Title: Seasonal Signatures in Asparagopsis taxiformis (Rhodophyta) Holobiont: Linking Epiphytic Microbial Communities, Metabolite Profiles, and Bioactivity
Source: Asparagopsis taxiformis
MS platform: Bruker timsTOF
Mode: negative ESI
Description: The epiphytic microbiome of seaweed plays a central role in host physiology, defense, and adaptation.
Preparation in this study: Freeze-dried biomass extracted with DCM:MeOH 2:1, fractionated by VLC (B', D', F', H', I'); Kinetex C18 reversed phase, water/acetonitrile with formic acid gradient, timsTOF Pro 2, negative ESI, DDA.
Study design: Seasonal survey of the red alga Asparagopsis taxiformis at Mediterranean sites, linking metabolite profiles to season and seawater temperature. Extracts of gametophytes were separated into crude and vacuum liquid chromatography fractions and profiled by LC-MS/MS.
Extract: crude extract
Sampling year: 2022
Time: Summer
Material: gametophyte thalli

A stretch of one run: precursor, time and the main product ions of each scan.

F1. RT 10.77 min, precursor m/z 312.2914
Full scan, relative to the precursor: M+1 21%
264.2703 34
266.2835 21
312.2891 100

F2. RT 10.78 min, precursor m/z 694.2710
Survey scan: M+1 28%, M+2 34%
100.0031 100

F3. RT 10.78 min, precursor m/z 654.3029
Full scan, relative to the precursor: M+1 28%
112.9859 25
118.9925 53
162.9827 100
163.9849 3
195.0257 2
312.2904 40
313.2957 8

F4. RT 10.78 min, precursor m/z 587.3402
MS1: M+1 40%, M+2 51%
112.9845 36
255.2297 19
255.2351 20
256.2356 19
533.3511 100
534.3549 62
535.3453 14

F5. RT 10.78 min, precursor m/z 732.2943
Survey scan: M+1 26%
112.9846 36
255.2331 51
282.2777 100
283.2791 46
284.9802 29
326.2635 34
328.2907 59
534.3585 27
671.6189 29

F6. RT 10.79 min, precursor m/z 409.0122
365.2840 57
389.2560 73
390.2585 100
392.2257 36
407.2654 58

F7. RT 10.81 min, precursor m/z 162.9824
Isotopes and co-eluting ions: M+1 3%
145.0350 100

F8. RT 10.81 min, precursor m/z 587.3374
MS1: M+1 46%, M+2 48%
112.9855 35
255.2299 20
425.1249 10
533.3530 100
534.3587 41
535.3539 20

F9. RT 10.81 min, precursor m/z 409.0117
365.2755 57
389.2503 100
390.2538 53
391.2517 47
407.2673 70

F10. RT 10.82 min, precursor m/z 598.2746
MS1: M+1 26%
256.2341 6
282.9844 5
533.3519 100
534.3543 36
535.3459 23

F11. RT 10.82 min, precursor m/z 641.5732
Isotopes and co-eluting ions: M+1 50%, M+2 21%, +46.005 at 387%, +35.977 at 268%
161.1015 19
641.5709 100

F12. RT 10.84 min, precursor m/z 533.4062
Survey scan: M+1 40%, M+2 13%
473.3853 100
474.3669 3
474.3873 39
475.3904 8

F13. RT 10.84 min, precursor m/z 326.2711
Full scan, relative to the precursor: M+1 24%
283.2805 100

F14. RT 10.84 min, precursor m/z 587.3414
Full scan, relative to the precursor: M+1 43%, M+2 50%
112.9862 29
255.2272 29
255.2351 12
533.3515 100
534.3566 25
535.3535 16

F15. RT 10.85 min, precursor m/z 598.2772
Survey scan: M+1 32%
255.2317 6
282.9789 6
533.3525 100
534.2707 7
534.3525 55
535.3529 34
536.3455 6

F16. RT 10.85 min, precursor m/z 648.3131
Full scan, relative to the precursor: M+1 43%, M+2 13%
162.9407 91
174.0767 100

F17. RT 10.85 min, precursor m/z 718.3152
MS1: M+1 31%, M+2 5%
312.2912 100
313.2945 19
578.2708 2

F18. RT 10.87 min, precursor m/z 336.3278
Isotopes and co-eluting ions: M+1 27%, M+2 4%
336.3280 100

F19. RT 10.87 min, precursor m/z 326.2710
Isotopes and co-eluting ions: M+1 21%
325.1900 100

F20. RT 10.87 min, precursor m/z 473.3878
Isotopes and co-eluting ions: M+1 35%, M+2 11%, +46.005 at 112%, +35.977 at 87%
219.0884 9
387.2777 4
457.3525 8
473.3854 100

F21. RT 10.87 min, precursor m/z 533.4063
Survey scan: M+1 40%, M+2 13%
219.0869 2
473.3853 100
474.3875 33
475.3854 8

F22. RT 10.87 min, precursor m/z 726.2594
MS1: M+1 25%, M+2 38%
126.9075 51
255.2259 58
282.2798 100
395.3854 58
664.6163 73
681.6248 89

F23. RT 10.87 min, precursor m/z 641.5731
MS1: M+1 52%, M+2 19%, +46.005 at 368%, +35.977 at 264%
126.9009 12
161.1022 27
169.0879 15
387.2643 12
641.5768 100

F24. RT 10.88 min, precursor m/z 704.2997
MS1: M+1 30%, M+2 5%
227.2007 9
256.2663 10
300.2551 9
312.2901 100
313.2881 12
313.2971 21
365.2887 11
641.5755 29
642.5759 77
643.5772 67
644.5544 18
644.5767 36

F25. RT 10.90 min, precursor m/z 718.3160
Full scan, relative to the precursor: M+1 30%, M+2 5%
282.9817 2
312.2915 100
313.2951 21

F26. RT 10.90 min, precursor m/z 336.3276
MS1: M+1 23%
336.2892 2
336.3279 100

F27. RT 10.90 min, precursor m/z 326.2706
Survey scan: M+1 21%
282.2572 100

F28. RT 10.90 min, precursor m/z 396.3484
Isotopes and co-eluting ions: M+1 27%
336.3275 100

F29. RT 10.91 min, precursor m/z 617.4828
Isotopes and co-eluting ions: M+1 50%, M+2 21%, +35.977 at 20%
363.1848 100
364.1826 13
531.3719 54
532.3754 36
533.3712 9
601.4501 57
602.4536 37
603.4547 14
617.4824 27

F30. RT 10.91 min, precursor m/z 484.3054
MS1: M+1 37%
115.0167 100

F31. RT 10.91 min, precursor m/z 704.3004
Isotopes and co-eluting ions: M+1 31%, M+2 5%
256.2645 30
298.2716 9
312.2900 64
313.2880 9
365.2929 8
564.2603 11
601.3266 8
641.5775 19
642.5742 100
643.5756 41
644.5793 18
702.6149 9

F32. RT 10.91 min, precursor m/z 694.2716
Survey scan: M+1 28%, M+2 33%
256.2645 92
300.2569 100

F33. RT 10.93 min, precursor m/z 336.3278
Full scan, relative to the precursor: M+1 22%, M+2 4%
336.3276 100

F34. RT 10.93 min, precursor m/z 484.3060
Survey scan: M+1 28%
312.2916 100

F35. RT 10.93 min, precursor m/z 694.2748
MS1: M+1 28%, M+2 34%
218.8340 100
329.2864 56
485.3147 63

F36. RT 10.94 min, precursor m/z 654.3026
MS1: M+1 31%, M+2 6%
105.0157 3
112.9866 2
115.0185 5
145.0283 11
162.9832 5
168.9893 2
171.0076 11
189.0190 17
312.2914 100
313.2946 20
356.3122 2
484.3055 34
485.3110 9

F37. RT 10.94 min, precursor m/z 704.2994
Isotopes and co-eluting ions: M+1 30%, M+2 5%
256.2638 34
300.2533 10
312.2912 57
313.2974 16
365.2864 8
641.5710 19
642.5391 9
642.5743 100
643.5761 34
644.5770 10

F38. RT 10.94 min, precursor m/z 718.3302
312.2907 100
313.2950 21
314.2971 2
514.2736 2
578.2722 3

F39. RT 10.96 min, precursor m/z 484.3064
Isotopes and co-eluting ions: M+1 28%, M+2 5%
312.2908 72
313.2917 100

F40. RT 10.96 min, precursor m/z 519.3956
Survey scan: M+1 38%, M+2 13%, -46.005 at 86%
459.3274 10
473.3849 100
474.3865 28
475.3860 13

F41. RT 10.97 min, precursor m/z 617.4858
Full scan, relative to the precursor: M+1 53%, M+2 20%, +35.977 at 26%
363.1847 100
364.1718 13
364.1868 28
365.1907 11
531.3722 93
532.3750 41
533.3784 16
601.4537 83
602.4531 34
603.4495 24
617.4807 45

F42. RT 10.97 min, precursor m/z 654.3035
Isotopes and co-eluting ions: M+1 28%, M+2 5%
105.0144 2
115.0178 3
118.9920 5
145.0288 10
162.9827 7
171.0079 8
189.0182 23
312.2911 100
313.2959 17
314.3006 3
356.3138 3
484.3072 42
485.3087 9

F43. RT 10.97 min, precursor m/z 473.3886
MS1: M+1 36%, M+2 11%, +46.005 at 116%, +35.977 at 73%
219.0885 4
220.0882 3
387.2769 8
457.3568 8
473.3859 100

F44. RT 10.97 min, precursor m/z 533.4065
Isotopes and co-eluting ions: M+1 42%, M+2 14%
457.3548 2
473.3866 100
474.3879 33
475.3876 7

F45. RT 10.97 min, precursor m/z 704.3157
312.2948 36
642.5745 100
643.5732 51
644.5723 12
644.5915 10
645.5755 14

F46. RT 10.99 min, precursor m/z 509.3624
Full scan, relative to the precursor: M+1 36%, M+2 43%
363.1838 100

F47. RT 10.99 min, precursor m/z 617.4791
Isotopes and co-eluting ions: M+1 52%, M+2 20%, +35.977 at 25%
363.1866 100
364.1846 38
531.3726 76
532.3776 24
533.3694 11
601.4512 63
602.4548 43
603.4493 6
617.4837 33

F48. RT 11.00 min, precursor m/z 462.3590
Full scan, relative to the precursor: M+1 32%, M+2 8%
112.0379 30
166.0489 45
184.0616 29
462.3646 100

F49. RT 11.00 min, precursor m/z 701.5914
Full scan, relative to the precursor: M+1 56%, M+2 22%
312.2906 15
313.2962 5
640.9615 3
641.5730 100
641.6102 3
642.5762 68
643.5750 17

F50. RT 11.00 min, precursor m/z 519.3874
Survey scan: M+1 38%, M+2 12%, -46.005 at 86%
373.0062 9
421.4046 8
459.3269 15
473.3885 100
474.3845 42

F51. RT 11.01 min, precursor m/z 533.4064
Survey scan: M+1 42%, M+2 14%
473.3849 100
474.3876 35
475.3897 6

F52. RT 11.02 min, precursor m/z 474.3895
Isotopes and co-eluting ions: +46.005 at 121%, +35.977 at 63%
143.1059 12
219.0895 43
387.2761 27
457.3582 35
474.3870 100

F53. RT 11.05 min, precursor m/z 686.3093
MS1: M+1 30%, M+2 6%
296.2614 14
312.2890 18
357.2858 12
641.5732 100
642.5763 24

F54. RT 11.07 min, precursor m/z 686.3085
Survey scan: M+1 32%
296.2599 11
312.2850 11
516.2842 9
641.5721 100
642.5718 25

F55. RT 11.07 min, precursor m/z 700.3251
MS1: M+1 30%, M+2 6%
264.9952 6
282.2786 5
312.2923 39
313.2950 7
476.2769 8
496.2807 11
639.4668 8
641.5748 100
642.5745 42

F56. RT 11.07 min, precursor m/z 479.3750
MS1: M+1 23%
428.0648 100

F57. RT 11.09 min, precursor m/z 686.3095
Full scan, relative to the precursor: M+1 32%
312.2926 28
641.5733 100
642.5784 24

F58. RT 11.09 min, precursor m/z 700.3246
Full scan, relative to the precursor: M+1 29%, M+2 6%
134.9841 3
305.0048 4
310.3119 4
312.2922 34
313.2943 4
436.2687 3
476.2766 3
496.2870 3
540.2710 4
641.5733 100
642.5802 29

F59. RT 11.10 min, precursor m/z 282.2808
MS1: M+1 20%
281.2506 100

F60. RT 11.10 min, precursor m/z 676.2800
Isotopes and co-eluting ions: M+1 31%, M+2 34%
284.2848 82
617.4807 100
